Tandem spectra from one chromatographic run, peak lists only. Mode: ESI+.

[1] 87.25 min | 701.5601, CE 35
266.180:69; 269.042:64
337.287:246; 338.394:147
362.388:81; 363.342:133
364.360:999; 365.393:451
534.289:64; 559.547:78
575.579:144; 576.643:59
682.735:272; 683.665:203

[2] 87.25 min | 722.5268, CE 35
266.230:124; 361.339:143
364.349:999; 665.633:20
706.579:141

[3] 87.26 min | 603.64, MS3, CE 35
245.534:112; 246.335:110
247.402:301; 263.209:165
264.241:186; 265.304:999
266.386:161; 321.303:223
339.491:756; 441.841:99
510.666:175; 511.743:162
529.636:328; 547.633:143

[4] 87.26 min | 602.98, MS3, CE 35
218.208:120; 247.303:433
248.018:176; 264.273:296
265.285:999; 266.284:343
319.246:617; 320.261:343
321.649:582; 337.289:152
339.397:436; 382.745:98
431.393:174; 529.200:622

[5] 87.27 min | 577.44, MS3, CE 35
199.250:69; 219.268:175
237.153:437; 239.236:128
247.227:343; 257.346:75
265.292:999; 267.272:215
275.093:117; 285.374:250
313.281:295; 339.717:86
503.588:669; 521.453:106

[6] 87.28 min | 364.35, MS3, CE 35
266.446:999

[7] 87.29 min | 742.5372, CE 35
603.462:999

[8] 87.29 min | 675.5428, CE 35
295.222:47; 338.364:85
509.915:271; 549.407:219
583.761:26; 598.025:65
615.635:34; 625.373:29
629.457:64; 632.494:71
647.190:197; 657.534:999

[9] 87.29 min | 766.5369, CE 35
341.324:95; 625.490:999
722.454:23; 723.438:29

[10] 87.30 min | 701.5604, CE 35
337.296:86; 338.403:67
364.291:999; 364.964:247
365.733:131; 402.347:45
467.244:44; 518.373:54
589.683:82; 603.248:134
641.922:79; 662.362:139
667.427:111; 683.573:356

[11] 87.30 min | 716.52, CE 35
575.503:999

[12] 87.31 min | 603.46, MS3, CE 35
175.326:61; 188.154:62
264.064:336; 265.245:999
318.362:137; 319.558:82
320.411:57; 321.514:159
339.448:344; 426.987:58
449.738:73; 505.400:58
528.888:243; 529.720:98

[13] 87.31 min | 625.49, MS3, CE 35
189.479:21; 211.009:28
256.957:25; 339.442:32
341.388:999

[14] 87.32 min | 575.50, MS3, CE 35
189.135:520; 193.118:504
199.348:658; 239.014:430
263.427:622; 319.499:999

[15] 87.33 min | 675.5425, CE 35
211.265:69; 236.009:40
504.129:30; 512.538:160
577.847:35; 607.339:108
657.423:999

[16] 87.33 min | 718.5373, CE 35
577.520:999; 578.545:304

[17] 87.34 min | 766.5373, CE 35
341.300:34; 625.537:999
722.354:21; 723.570:46

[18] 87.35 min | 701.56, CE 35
292.266:64; 337.369:180
338.323:208; 362.188:112
364.254:999; 391.332:78
445.148:131; 524.616:134
539.366:57; 576.646:77
578.407:195; 603.305:90
658.564:44; 683.523:628

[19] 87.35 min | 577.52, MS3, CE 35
172.131:330; 173.010:158
187.243:78; 193.106:54
208.084:110; 223.154:90
236.945:107; 239.143:232
247.205:49; 265.286:947
321.416:146; 341.325:241
399.512:121; 503.605:999

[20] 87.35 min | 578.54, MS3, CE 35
191.140:76; 195.167:86
219.263:202; 237.164:478
239.229:514; 247.190:338
248.976:76; 265.331:999
266.300:109; 267.366:256
275.244:74; 321.289:87
323.451:73; 503.576:404

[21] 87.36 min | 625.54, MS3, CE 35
313.175:21; 341.366:999
395.156:37; 533.808:22

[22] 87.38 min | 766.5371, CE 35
625.478:999; 722.611:37
723.577:30

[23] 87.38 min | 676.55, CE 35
293.071:35; 308.269:30
350.034:66; 474.734:41
535.563:331; 559.523:48
585.378:92; 597.274:31
599.206:118; 607.372:54
641.490:140; 657.475:809
658.635:999; 667.183:78

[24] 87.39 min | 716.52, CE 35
575.550:999

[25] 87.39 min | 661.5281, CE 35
184.196:49; 328.997:38
346.917:44; 467.691:84
511.412:66; 520.386:57
571.540:187; 626.234:172
643.394:999; 644.526:67

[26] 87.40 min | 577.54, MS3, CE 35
177.225:75; 221.405:86
237.364:109; 239.131:107
265.394:999; 267.465:47
291.661:180; 295.410:141
312.162:94; 320.964:22
321.698:68; 503.693:279

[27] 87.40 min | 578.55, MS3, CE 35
219.452:165; 237.171:609
239.183:406; 240.193:215
247.005:202; 248.453:107
265.361:999; 267.125:263
292.924:115; 297.349:113
314.540:147; 321.397:210
503.647:224; 504.410:129

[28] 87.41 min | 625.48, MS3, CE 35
197.194:85; 225.309:27
267.167:67; 295.622:24
339.469:30; 341.319:999
525.182:93

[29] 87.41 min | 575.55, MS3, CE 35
175.052:817; 180.066:483
189.311:757; 203.408:509
237.252:558; 245.034:999
263.288:776; 275.263:661
311.279:373; 313.462:413
319.455:743; 338.938:342
501.088:675; 501.810:624

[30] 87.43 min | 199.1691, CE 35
129.030:22; 142.928:40
163.046:208; 181.081:999

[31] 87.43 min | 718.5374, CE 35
577.570:935; 578.647:999
658.404:23

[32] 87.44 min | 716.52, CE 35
575.514:999

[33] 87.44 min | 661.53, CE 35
184.065:170; 309.256:116
341.252:70; 377.462:65
547.705:95; 573.490:113
626.194:116; 643.590:999
644.443:47; 645.561:84
659.622:33

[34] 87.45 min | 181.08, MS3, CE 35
80.970:54; 94.978:22
106.900:52; 109.008:59
111.071:32; 120.965:23
125.183:27; 135.059:33
163.032:999

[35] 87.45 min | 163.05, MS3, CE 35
68.978:31; 70.913:41
78.900:26; 81.066:300
82.953:169; 92.917:204
94.949:119; 106.975:999
121.042:800; 135.086:818

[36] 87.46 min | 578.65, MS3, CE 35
237.256:997; 239.393:178
239.995:317; 265.195:579
266.078:454; 294.466:154
313.681:260; 321.294:593
322.273:999

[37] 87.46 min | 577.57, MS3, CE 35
174.130:193; 191.315:124
201.137:119; 237.161:214
239.211:404; 247.284:471
263.012:170; 265.404:999
295.036:124; 313.343:129
320.813:331; 339.252:113
341.782:120; 503.621:318

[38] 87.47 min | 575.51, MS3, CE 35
219.316:430; 220.886:591
239.284:999; 245.203:176
263.259:636; 265.295:511
295.831:288; 305.549:355
313.331:664; 319.335:715
339.092:457; 361.750:688
420.923:90; 519.117:356

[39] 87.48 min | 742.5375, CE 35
601.556:999

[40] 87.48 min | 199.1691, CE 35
114.920:20; 142.970:31
163.097:209; 181.051:999

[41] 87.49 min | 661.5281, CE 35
184.068:127; 217.120:60
327.351:171; 353.264:56
365.032:91; 433.287:141
451.283:57; 513.095:122
520.674:79; 557.502:98
597.823:63; 643.507:999
644.508:124; 645.720:57

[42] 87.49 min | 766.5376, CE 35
296.028:34; 427.084:29
483.354:22; 548.882:25
616.377:46; 625.546:396
626.535:999; 724.602:130
749.399:27; 756.778:34

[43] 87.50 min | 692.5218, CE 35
229.851:31; 551.577:999

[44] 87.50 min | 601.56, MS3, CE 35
177.152:97; 183.038:112
245.496:198; 247.259:400
249.278:135; 263.242:908
265.275:999; 319.411:719
321.255:160; 323.326:111
337.300:192; 509.556:241
527.601:307; 533.714:106

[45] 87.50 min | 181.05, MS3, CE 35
80.760:23; 106.942:20
109.008:31; 110.931:23
120.961:54; 122.992:23
125.128:30; 135.044:30
139.078:23; 163.093:999

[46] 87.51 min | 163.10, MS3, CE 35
80.907:229; 82.886:110
93.167:299; 94.839:142
96.964:22; 107.026:946
120.962:888; 132.996:106
134.960:999

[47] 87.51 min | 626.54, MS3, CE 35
202.340:83; 265.543:165
313.270:146; 339.409:121
341.456:999; 342.368:743
394.542:76

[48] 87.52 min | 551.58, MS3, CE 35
220.499:314; 238.901:999
267.127:294

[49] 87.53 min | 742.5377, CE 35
601.560:999

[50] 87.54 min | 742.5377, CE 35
601.554:469; 602.552:999

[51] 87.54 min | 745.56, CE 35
602.636:27; 603.587:381
604.565:999

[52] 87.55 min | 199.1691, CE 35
115.028:21; 143.032:32
163.058:227; 181.156:999

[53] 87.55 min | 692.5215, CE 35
551.503:999; 673.697:22

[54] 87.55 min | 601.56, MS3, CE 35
171.166:168; 189.034:137
245.439:220; 247.294:280
263.247:753; 265.377:999
315.079:167; 319.382:910
321.309:194; 339.351:302
341.604:248; 397.543:153
527.487:447; 545.635:186

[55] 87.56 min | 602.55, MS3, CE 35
175.052:238; 213.119:183
245.203:371; 247.353:195
263.144:332; 264.196:495
265.242:999; 266.376:891
301.551:393; 319.343:765
320.274:967; 528.598:469
546.321:226; 548.654:220

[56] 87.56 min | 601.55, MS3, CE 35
189.202:146; 191.211:186
245.186:197; 247.220:324
265.346:899; 319.290:999
341.560:291; 509.219:105
527.658:421

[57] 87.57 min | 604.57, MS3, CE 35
247.310:196; 264.416:92
265.325:363; 266.277:999
297.677:64; 321.382:129
324.297:74; 336.552:172
340.112:88; 379.337:165
418.685:181; 494.633:54
512.568:102; 530.650:698

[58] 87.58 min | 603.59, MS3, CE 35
245.077:999; 295.128:743
366.447:590; 368.495:300

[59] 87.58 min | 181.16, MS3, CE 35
80.919:25; 95.063:25
107.042:47; 110.938:59
121.005:38; 123.056:73
125.121:38; 135.033:29
138.979:37; 163.113:999

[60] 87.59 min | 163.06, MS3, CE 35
80.981:298; 82.898:36
93.094:188; 95.037:102
106.910:999; 121.036:573
134.927:990

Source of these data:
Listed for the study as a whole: food metagenome, blank sample
Acquired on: LTQ-FT (Thermo Fisher Scientific)
Sample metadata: food: Cheeses (processed); organism: food metagenome
Dataset: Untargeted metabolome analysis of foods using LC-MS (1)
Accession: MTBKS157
